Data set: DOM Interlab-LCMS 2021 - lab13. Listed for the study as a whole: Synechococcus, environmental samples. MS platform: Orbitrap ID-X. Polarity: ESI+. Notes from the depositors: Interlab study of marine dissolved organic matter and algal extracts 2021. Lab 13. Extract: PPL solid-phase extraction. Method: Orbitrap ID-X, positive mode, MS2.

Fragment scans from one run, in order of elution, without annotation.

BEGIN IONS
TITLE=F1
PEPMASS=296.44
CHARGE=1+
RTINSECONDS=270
74.10 8
105.17 5
132.21 5
149.24 17
165.25 17
178.26 5
191.30 11
192.29 11
208.34 14
238.34 13
250.39 29
254.39 5
296.44 100
296.48 14
END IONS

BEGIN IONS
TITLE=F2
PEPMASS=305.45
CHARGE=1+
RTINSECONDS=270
111.15 4
125.18 4
185.26 5
227.34 4
244.36 5
245.37 12
255.37 4
273.39 67
287.39 5
287.42 9
288.41 4
305.42 18
305.45 100
305.49 27
END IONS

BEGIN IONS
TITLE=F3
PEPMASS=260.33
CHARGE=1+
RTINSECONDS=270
59.12 4
94.12 3
95.15 22
102.16 7
109.18 6
111.17 18
135.21 3
136.22 3
152.23 8
173.54 3
200.25 49
260.33 61
260.39 4
260.42 100
END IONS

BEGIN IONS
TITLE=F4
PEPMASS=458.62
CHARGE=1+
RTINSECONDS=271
152.21 46
179.25 50
196.29 50
202.29 41
262.37 28
263.35 100
377.50 40
395.53 32
405.52 53
423.55 89
440.60 42
441.58 39
458.68 39
458.79 37
END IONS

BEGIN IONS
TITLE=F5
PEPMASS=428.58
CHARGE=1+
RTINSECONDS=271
110.18 19
170.26 54
331.45 26
349.44 31
349.47 51
359.47 22
367.47 27
367.50 34
377.46 21
377.50 68
395.49 65
395.53 100
413.52 25
413.55 51
END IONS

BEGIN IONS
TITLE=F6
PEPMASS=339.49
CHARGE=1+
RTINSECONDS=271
136.21 14
173.55 7
176.27 13
261.38 7
279.41 8
280.40 6
289.40 15
307.43 30
321.46 17
322.45 17
339.45 6
339.49 100
339.53 45
339.57 9
END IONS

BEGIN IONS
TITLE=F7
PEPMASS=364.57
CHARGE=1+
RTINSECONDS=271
127.16 2
305.42 4
319.48 3
323.44 4
332.51 23
333.44 4
346.51 4
347.47 9
364.57 100
END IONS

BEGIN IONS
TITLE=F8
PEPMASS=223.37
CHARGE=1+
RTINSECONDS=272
59.11 100
87.13 5
89.15 54
103.18 18
114.08 27
132.10 15
142.10 11
147.25 6
160.13 18
173.54 7
223.32 5
223.33 11
223.37 16
223.37 8
END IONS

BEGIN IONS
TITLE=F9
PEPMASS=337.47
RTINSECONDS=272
164.23 6
173.54 10
260.35 7
274.38 8
277.39 7
292.44 7
305.42 14
305.45 8
319.45 25
319.48 10
320.43 12
337.47 62
337.51 100
337.55 29
END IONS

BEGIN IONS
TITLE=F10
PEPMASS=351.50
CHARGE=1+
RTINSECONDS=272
120.20 29
274.38 10
275.41 24
291.42 11
292.41 9
305.45 8
310.44 10
319.45 49
333.47 22
334.46 15
351.47 25
351.50 100
351.54 60
351.58 19
END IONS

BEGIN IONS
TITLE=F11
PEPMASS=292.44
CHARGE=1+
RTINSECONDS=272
130.21 9
136.21 4
206.27 6
228.33 4
232.36 3
260.39 5
261.38 7
274.38 3
274.41 4
275.41 7
292.41 12
292.44 100
292.48 59
292.52 8
END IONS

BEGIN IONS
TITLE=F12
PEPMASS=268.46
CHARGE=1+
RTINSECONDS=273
123.23 5
165.22 6
168.30 18
191.26 15
208.30 7
209.29 10
219.28 5
236.33 7
250.43 21
251.34 6
268.38 9
268.42 19
268.46 100
268.49 5
END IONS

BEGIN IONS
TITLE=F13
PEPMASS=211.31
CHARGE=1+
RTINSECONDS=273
81.11 7
95.14 25
95.18 2
105.17 3
107.16 39
109.17 2
129.08 2
147.23 3
151.23 100
153.21 31
165.25 4
211.31 4
211.35 2
211.36 6
END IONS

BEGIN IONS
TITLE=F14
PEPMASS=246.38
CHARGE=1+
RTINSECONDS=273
95.14 20
99.14 27
107.16 7
151.22 75
153.21 21
165.25 7
173.54 5
188.30 5
193.28 6
211.31 34
229.33 7
246.36 9
246.39 100
246.43 67
END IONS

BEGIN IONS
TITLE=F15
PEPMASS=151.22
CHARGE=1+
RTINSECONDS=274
53.09 6
55.07 5
67.12 5
79.13 12
81.11 100
81.15 7
95.14 6
95.18 6
105.17 20
109.17 13
123.20 8
133.20 6
151.19 5
151.23 65
END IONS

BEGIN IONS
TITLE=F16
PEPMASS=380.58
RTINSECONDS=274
120.20 14
124.20 15
173.54 9
233.31 11
251.34 9
339.49 8
349.49 15
363.48 18
363.52 22
364.50 9
380.51 31
380.55 50
380.58 100
380.62 16
END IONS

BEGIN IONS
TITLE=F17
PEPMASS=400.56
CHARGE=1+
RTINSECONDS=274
111.15 26
155.19 23
173.54 37
301.41 29
305.40 27
319.43 46
337.46 34
347.46 66
365.45 50
365.49 100
383.51 76
400.56 30
400.61 34
400.71 42
END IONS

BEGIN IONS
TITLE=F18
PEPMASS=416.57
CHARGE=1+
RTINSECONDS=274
173.54 27
239.39 45
303.39 24
317.42 37
335.44 57
345.44 24
353.47 35
363.47 67
363.50 37
381.50 100
381.53 25
399.52 44
416.59 33
416.62 60
END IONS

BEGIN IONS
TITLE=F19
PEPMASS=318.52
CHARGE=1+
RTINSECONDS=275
159.27 6
237.35 2
265.37 2
273.39 2
283.40 2
300.40 2
300.49 2
301.42 2
318.43 1
318.45 5
318.46 2
318.49 33
318.52 100
318.56 2
END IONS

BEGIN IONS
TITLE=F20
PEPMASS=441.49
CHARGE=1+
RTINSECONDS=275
223.33 2
226.29 2
253.37 2
258.35 2
271.36 2
283.41 35
284.41 4
285.43 20
286.43 2
297.44 2
299.42 3
313.45 6
314.46 3
441.49 100
END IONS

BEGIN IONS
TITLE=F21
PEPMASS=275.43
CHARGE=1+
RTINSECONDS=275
72.15 7
84.13 67
86.18 100
116.19 6
132.23 81
144.21 35
183.28 4
198.31 10
212.34 7
243.35 4
258.39 20
275.38 5
275.41 15
275.43 24
END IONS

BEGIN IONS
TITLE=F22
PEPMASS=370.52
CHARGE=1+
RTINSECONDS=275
99.14 23
289.39 38
307.42 23
317.42 34
335.45 57
335.48 23
352.49 26
352.53 24
353.47 32
370.48 26
370.52 62
370.55 72
370.57 37
370.59 100
END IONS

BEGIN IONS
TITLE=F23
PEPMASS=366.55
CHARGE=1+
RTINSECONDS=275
69.10 47
87.13 72
89.15 42
99.14 40
173.55 60
308.42 49
317.43 38
322.45 37
327.40 65
332.44 55
335.46 83
349.49 99
349.52 45
350.47 100
END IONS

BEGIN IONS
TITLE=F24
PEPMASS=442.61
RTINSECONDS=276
173.54 16
284.41 38
286.43 22
343.46 12
361.49 19
389.51 29
407.50 17
407.54 40
408.54 14
425.53 13
425.57 29
442.49 100
442.61 24
442.65 18
END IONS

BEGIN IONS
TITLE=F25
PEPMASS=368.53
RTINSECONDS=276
101.16 11
315.43 9
327.40 15
333.43 11
337.47 10
350.47 19
351.47 18
351.50 15
352.49 13
368.50 30
368.54 44
368.56 13
368.57 100
368.61 29
END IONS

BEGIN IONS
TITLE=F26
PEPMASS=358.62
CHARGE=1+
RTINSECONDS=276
114.20 29
132.23 7
147.24 31
227.40 14
228.39 29
245.43 25
323.43 11
340.60 7
341.46 9
341.58 12
358.52 9
358.56 15
358.58 7
358.63 100
END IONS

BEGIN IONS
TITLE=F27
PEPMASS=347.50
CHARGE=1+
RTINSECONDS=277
86.18 5
173.54 4
173.55 5
255.37 6
283.39 10
287.42 7
307.43 4
313.40 6
315.45 45
316.45 6
329.47 4
347.47 12
347.50 100
347.55 25
END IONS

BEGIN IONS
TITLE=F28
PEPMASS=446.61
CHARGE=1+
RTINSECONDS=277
283.46 30
347.46 33
351.46 24
365.49 59
375.48 28
375.52 24
383.51 38
393.51 69
411.54 100
411.57 25
429.56 40
446.60 37
446.63 80
446.66 52
END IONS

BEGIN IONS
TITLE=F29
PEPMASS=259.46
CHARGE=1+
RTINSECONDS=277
69.14 23
79.13 5
96.18 7
97.16 4
114.20 81
129.22 20
146.26 45
156.29 5
173.54 2
227.40 9
241.43 5
242.41 74
259.40 3
259.46 100
END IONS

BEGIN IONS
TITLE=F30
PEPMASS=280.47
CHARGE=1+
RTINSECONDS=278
180.32 5
181.33 2
199.23 3
212.34 17
217.25 7
248.34 3
262.37 2
262.40 2
262.44 2
280.37 3
280.40 4
280.43 11
280.47 100
280.50 2
END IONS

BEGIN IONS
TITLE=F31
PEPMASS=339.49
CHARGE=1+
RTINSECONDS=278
84.13 34
136.21 82
137.20 46
144.21 14
147.19 16
179.25 85
196.29 100
262.37 15
307.43 22
321.46 17
322.45 31
339.49 68
339.53 41
339.61 15
END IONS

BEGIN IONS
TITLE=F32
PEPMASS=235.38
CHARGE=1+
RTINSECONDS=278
146.23 8
147.24 1
159.25 1
160.26 2
173.54 1
175.30 11
188.28 9
203.32 100
217.31 1
217.35 6
235.30 1
235.34 9
235.38 34
235.42 2
END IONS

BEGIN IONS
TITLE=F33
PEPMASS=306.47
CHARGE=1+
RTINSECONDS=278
88.16 6
96.18 6
137.20 4
206.32 8
228.36 6
256.39 4
274.42 16
275.41 9
288.41 4
288.44 10
289.40 5
306.44 26
306.47 100
306.51 49
END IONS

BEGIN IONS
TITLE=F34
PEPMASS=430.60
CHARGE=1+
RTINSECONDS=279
331.45 37
349.44 31
349.47 48
359.47 28
367.47 37
367.50 35
377.50 68
395.49 53
395.53 100
413.52 32
413.55 44
430.59 47
430.62 49
430.65 27
END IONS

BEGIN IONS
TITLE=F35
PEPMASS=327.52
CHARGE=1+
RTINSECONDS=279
89.15 100
90.15 36
99.08 10
133.22 48
134.22 39
173.54 9
177.29 8
178.29 9
204.34 9
247.34 8
254.39 9
293.39 15
310.44 11
311.42 11
END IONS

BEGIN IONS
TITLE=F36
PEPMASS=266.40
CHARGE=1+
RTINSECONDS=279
188.29 12
202.32 3
206.32 5
216.32 11
220.35 4
230.35 8
234.31 5
234.34 16
248.34 6
248.37 100
266.37 17
266.40 46
266.44 25
266.48 14
END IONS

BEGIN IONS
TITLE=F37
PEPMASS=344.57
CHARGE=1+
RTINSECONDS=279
87.13 3
89.15 100
90.15 3
130.22 2
133.22 66
134.22 3
173.55 1
177.29 17
221.36 3
239.39 4
283.46 5
327.53 62
328.53 8
344.53 2
END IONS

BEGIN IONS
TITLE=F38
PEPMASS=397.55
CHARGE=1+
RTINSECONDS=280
173.54 20
175.23 14
317.42 12
335.45 13
362.48 17
363.47 26
363.50 21
365.50 13
379.53 27
380.51 26
381.50 18
397.46 100
397.56 56
397.59 47
END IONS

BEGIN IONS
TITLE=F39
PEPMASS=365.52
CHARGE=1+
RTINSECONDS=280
120.20 8
136.21 7
173.54 15
333.47 9
347.47 11
347.50 13
348.49 14
348.53 7
365.50 19
365.52 100
365.54 41
365.58 49
365.61 10
365.66 12
END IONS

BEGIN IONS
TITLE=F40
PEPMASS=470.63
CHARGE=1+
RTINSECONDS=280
173.55 13
357.64 12
375.48 11
389.51 19
407.54 17
417.53 24
417.57 16
435.56 42
435.60 15
436.56 14
453.59 27
470.63 13
470.67 27
470.84 100
END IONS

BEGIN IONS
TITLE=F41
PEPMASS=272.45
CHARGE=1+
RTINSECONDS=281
58.12 76
81.15 10
84.16 9
115.15 6
123.24 20
140.28 7
157.21 6
173.54 12
181.27 5
237.35 6
272.40 8
272.42 8
272.43 49
272.46 100
END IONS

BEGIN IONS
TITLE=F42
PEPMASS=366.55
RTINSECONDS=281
120.20 11
136.21 12
160.26 35
307.43 11
335.46 19
348.45 10
348.49 11
349.49 39
349.52 10
350.47 14
366.48 21
366.52 45
366.55 100
366.59 77
END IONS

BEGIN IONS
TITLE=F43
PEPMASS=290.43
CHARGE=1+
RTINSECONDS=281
71.12 3
99.14 100
100.15 1
115.14 1
158.27 2
231.30 6
272.43 1
290.39 1
290.43 34
290.46 15
290.50 4
END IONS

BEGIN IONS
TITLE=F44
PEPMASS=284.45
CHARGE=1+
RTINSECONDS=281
59.11 24
87.13 3
89.15 18
103.14 2
117.17 100
131.20 2
133.22 14
161.24 5
207.33 3
266.48 3
267.41 25
284.44 5
284.47 13
284.50 50
END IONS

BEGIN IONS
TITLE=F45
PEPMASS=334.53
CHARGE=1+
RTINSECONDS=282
162.29 4
230.38 5
258.40 2
272.43 2
275.41 3
289.41 2
293.44 3
303.43 7
317.43 3
317.46 4
334.46 8
334.50 34
334.53 100
334.57 8
END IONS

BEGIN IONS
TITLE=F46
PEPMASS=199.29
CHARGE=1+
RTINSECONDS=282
79.13 21
85.11 8
91.14 30
93.16 81
107.16 20
107.19 16
117.19 29
121.18 14
135.21 100
145.21 11
153.24 17
163.24 61
181.27 12
199.29 51
END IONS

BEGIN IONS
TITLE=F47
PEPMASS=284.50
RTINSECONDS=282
59.11 25
87.13 4
89.15 19
117.17 100
118.17 4
133.22 15
161.24 5
207.33 3
210.36 2
266.48 2
267.41 23
284.44 5
284.47 12
284.50 56
END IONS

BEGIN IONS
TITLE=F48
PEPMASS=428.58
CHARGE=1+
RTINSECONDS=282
89.15 23
319.43 26
329.43 28
329.46 23
333.43 29
347.46 52
365.49 44
375.48 57
375.52 39
393.51 100
393.54 44
411.54 66
428.58 57
428.64 28
END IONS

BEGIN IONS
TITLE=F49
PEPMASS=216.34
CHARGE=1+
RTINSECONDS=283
79.13 4
85.11 3
91.14 10
93.16 34
107.16 6
107.19 6
117.19 12
121.18 4
135.21 52
145.21 4
153.24 15
163.24 38
181.27 11
199.29 100
END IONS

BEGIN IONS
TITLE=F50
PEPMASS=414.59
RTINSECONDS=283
75.12 35
141.19 35
155.19 31
169.22 59
201.27 100
333.43 34
333.46 37
351.46 40
361.49 47
379.48 74
379.51 63
397.51 53
397.54 45
414.58 30
END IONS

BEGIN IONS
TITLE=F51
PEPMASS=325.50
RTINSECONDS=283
175.29 5
179.30 5
203.31 7
251.39 27
259.34 6
266.43 19
280.40 4
293.40 6
307.47 5
308.42 7
310.46 14
325.46 11
325.50 100
325.54 11
END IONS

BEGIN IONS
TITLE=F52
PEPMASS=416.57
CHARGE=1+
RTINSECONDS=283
89.15 100
101.16 31
133.22 57
145.23 39
201.31 32
319.43 31
337.43 30
337.46 41
347.46 33
365.49 68
383.48 50
383.51 78
401.54 41
401.64 77
END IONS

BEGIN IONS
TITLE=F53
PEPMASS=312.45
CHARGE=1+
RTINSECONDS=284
74.10 15
80.13 9
95.18 13
133.23 9
161.26 19
193.31 13
203.31 8
220.35 17
248.37 18
266.40 71
294.43 12
312.45 100
312.49 24
312.53 34
END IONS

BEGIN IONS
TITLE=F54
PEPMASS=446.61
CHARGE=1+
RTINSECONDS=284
89.15 39
133.22 29
177.29 10
283.46 100
347.46 12
365.48 13
383.51 11
393.51 21
411.50 10
411.54 38
429.56 13
446.60 10
446.63 29
446.66 20
END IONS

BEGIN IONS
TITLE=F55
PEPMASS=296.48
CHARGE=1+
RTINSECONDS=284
120.20 4
162.26 8
222.37 9
265.42 7
278.38 4
278.41 7
278.45 4
279.41 5
280.40 4
296.41 4
296.44 6
296.45 29
296.48 100
296.52 22
END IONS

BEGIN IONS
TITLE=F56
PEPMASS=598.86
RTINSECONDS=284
110.17 5
124.20 10
125.18 14
142.23 23
152.22 3
166.25 3
168.23 2
173.54 9
184.28 100
185.28 7
216.34 8
563.74 4
581.78 4
598.83 5
END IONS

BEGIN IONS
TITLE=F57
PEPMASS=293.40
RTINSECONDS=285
142.23 3
152.22 3
205.30 3
217.35 5
233.36 5
248.37 5
261.35 2
261.38 15
275.38 3
275.41 24
276.40 3
293.40 8
293.44 100
293.48 9
END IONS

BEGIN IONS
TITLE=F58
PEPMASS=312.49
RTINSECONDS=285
74.10 14
80.13 14
95.18 15
161.26 25
176.23 14
193.31 18
220.35 18
248.37 21
266.40 81
277.35 14
294.42 18
312.45 100
312.49 43
312.53 67
END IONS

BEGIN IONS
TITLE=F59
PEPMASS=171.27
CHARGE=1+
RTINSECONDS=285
72.12 10
79.13 6
81.15 17
89.16 8
91.14 8
93.16 43
95.14 10
107.19 53
111.19 20
125.22 46
135.21 26
153.24 100
171.27 7
171.32 12
END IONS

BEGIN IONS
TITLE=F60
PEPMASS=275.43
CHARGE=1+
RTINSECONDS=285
72.15 37
84.13 34
86.18 13
98.16 55
116.19 17
132.23 23
183.29 42
197.32 80
243.37 21
257.38 21
257.40 100
275.38 14
275.41 60
275.45 13
END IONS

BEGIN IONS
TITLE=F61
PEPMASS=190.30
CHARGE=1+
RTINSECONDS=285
85.15 37
95.14 22
113.17 30
123.17 48
127.20 43
141.19 15
149.17 47
155.22 25
159.22 15
172.26 40
173.25 39
190.29 100
190.31 27
190.35 70
END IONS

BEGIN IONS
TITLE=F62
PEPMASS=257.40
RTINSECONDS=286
70.13 10
84.13 16
86.18 19
93.16 9
98.16 100
105.17 10
179.25 11
197.28 9
197.32 98
257.35 9
257.37 28
257.38 17
257.40 79
257.42 15
END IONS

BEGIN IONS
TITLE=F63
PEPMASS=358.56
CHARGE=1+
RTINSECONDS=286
87.13 34
89.15 60
103.14 100
131.20 12
133.22 53
147.21 14
177.29 11
207.33 8
235.35 8
323.43 10
341.52 51
342.52 8
358.55 26
358.58 11
END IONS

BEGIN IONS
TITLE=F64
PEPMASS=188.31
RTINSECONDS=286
57.13 12
58.12 6
86.18 19
100.21 21
107.19 8
125.22 9
128.27 29
132.23 15
142.30 25
153.24 34
171.27 13
188.29 7
188.33 21
188.35 100
END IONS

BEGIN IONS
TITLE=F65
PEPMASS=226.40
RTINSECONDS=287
85.04 35
124.20 13
139.21 14
144.14 21
152.29 23
162.17 18
166.25 11
180.35 13
181.27 12
208.30 11
226.29 12
226.33 18
226.37 18
226.40 100
END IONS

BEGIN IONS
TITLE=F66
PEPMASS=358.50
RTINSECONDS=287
87.13 32
89.15 69
103.14 100
131.20 14
133.22 56
147.21 12
175.27 9
177.29 12
235.35 11
341.46 8
341.52 66
358.52 10
358.56 39
358.58 10
END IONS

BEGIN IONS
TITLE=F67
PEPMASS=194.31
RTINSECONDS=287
59.11 100
60.11 45
106.17 11
107.19 11
117.19 11
130.15 12
135.18 38
136.21 29
148.22 17
153.24 13
176.25 18
194.27 47
194.31 91
194.35 21
END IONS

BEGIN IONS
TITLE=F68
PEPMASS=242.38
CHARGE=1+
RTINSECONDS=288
80.13 8
81.15 2
88.13 10
93.16 4
95.18 17
108.19 4
122.22 100
123.20 3
126.18 4
150.24 12
168.27 5
182.30 80
210.32 3
242.38 53
END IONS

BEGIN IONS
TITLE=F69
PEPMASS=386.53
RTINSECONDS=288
173.55 32
239.39 31
259.35 31
305.40 65
305.44 33
323.43 55
333.43 52
333.46 49
351.46 100
351.49 64
369.48 78
369.52 33
386.52 36
386.58 96
END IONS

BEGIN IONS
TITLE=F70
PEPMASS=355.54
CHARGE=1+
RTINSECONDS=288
127.16 4
131.16 3
280.42 8
281.43 7
309.45 3
321.41 5
321.45 4
323.44 3
338.46 7
338.49 4
339.44 4
340.50 13
355.50 5
355.54 100
END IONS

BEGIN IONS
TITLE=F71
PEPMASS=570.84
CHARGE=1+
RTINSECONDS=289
83.13 22
98.16 7
110.17 15
111.15 7
112.19 8
124.20 18
156.26 15
173.55 6
174.29 100
175.29 8
517.68 7
535.68 7
570.79 8
570.84 15
END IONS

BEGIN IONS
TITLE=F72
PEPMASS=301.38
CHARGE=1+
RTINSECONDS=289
95.14 11
107.19 6
111.15 6
119.20 6
137.23 10
161.26 7
173.54 7
179.28 11
284.39 6
301.38 100
301.42 27
301.45 50
301.48 7
301.49 9
END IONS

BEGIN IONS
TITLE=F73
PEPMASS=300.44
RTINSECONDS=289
95.14 21
114.20 22
133.23 20
179.28 18
219.32 19
222.33 24
265.37 30
282.41 36
283.40 30
300.42 41
300.44 39
300.46 100
300.48 70
300.49 68
END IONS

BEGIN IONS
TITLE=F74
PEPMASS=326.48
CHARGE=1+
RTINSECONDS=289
80.13 7
88.13 26
161.26 7
202.32 8
203.31 9
220.35 9
234.34 6
248.37 9
266.40 36
280.43 18
308.45 13
326.48 100
326.52 30
326.56 10
END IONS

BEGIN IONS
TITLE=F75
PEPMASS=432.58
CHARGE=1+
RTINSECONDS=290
173.55 31
337.43 27
351.45 48
361.49 27
365.45 25
369.48 33
379.48 60
379.51 49
397.51 100
397.54 47
415.53 25
432.60 61
432.63 94
432.67 59
END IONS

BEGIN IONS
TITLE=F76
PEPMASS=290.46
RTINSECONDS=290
99.14 7
169.25 6
230.37 6
230.38 5
255.38 4
257.38 4
258.39 43
272.38 7
272.43 6
273.39 4
290.41 4
290.43 20
290.46 100
290.50 48
END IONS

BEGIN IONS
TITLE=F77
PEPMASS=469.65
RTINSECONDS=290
173.54 55
371.48 28
389.51 38
417.53 61
417.57 35
434.58 30
435.52 30
435.56 100
435.60 47
452.61 53
453.59 70
469.65 70
469.69 78
469.80 93
END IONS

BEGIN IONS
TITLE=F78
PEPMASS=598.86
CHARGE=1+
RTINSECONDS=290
111.15 11
124.20 13
125.18 18
128.20 23
142.23 23
152.22 11
170.25 94
173.54 10
184.28 100
185.28 10
202.31 16
545.71 9
563.74 10
598.82 18
END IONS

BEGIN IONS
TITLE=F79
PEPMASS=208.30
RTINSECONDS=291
57.02 3
85.04 100
103.07 24
121.10 9
126.11 17
144.14 16
162.25 2
176.25 1
176.28 2
190.27 2
190.31 2
208.30 9
208.34 8
208.38 6
END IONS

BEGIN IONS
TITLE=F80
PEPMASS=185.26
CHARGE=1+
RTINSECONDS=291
67.12 22
75.12 23
81.15 24
85.15 12
95.14 58
95.18 11
109.17 30
112.16 26
123.17 16
127.20 56
137.20 33
141.23 17
155.22 100
173.54 32
END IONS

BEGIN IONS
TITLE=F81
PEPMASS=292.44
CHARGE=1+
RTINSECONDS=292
146.23 2
160.27 6
163.25 8
173.54 1
232.36 4
251.39 1
260.39 2
261.38 2
274.42 2
275.41 2
292.41 4
292.44 100
292.48 30
292.52 2
END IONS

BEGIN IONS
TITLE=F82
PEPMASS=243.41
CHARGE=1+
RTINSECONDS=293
69.14 3
70.13 21
86.18 34
95.18 1
123.20 1
130.22 100
141.23 2
243.35 12
243.39 2
243.41 8
END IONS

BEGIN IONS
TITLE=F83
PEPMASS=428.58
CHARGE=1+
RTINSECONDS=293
89.15 34
173.25 27
329.43 24
347.46 44
365.49 38
375.48 50
375.52 27
393.51 100
393.54 42
394.51 24
410.55 26
411.54 70
411.63 47
428.58 43
END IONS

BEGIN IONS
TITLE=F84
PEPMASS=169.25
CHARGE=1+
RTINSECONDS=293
55.07 13
67.12 13
69.10 28
81.15 36
95.14 12
95.18 51
99.18 15
109.17 67
111.15 74
123.20 69
127.20 41
141.23 100
151.23 18
169.25 73
END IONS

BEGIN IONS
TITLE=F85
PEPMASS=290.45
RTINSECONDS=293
101.16 21
109.17 22
111.15 16
127.20 32
139.25 19
167.27 18
169.25 100
185.30 14
227.35 24
273.40 12
290.43 24
290.45 19
290.46 88
290.50 34
END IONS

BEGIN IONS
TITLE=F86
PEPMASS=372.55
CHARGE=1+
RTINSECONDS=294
101.16 26
103.14 53
130.22 26
291.41 12
309.44 10
319.43 13
337.43 15
337.46 24
355.45 10
355.49 14
372.53 12
372.55 17
372.59 40
372.64 100
END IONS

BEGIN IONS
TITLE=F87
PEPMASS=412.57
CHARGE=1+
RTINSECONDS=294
103.14 36
317.42 24
331.45 53
349.47 44
359.47 47
377.50 86
377.53 29
378.50 23
394.54 34
395.53 74
396.52 29
412.57 71
412.61 100
412.64 25
END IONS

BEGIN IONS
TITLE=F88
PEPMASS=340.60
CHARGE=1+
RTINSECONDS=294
69.14 3
96.18 17
113.22 8
114.20 22
209.37 47
210.38 4
226.42 6
227.40 22
228.39 2
228.41 2
322.57 81
323.57 11
340.55 2
340.60 100
END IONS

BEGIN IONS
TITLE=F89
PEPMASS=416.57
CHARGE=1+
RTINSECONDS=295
239.39 32
289.39 21
303.39 25
317.42 21
335.44 44
345.44 21
353.47 45
363.47 50
363.50 36
381.50 100
381.53 33
399.52 48
416.59 43
416.62 54
END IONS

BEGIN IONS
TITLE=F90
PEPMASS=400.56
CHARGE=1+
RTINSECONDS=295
259.35 21
301.41 22
319.43 43
337.46 36
347.46 42
365.45 27
365.48 78
365.52 32
369.47 25
383.48 21
383.51 46
400.53 100
400.58 23
400.61 45
END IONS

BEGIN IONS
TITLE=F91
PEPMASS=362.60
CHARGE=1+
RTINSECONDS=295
139.18 1
173.55 1
189.24 1
281.38 1
327.43 2
345.49 2
362.48 1
362.52 6
362.56 12
362.60 100
362.65 1
END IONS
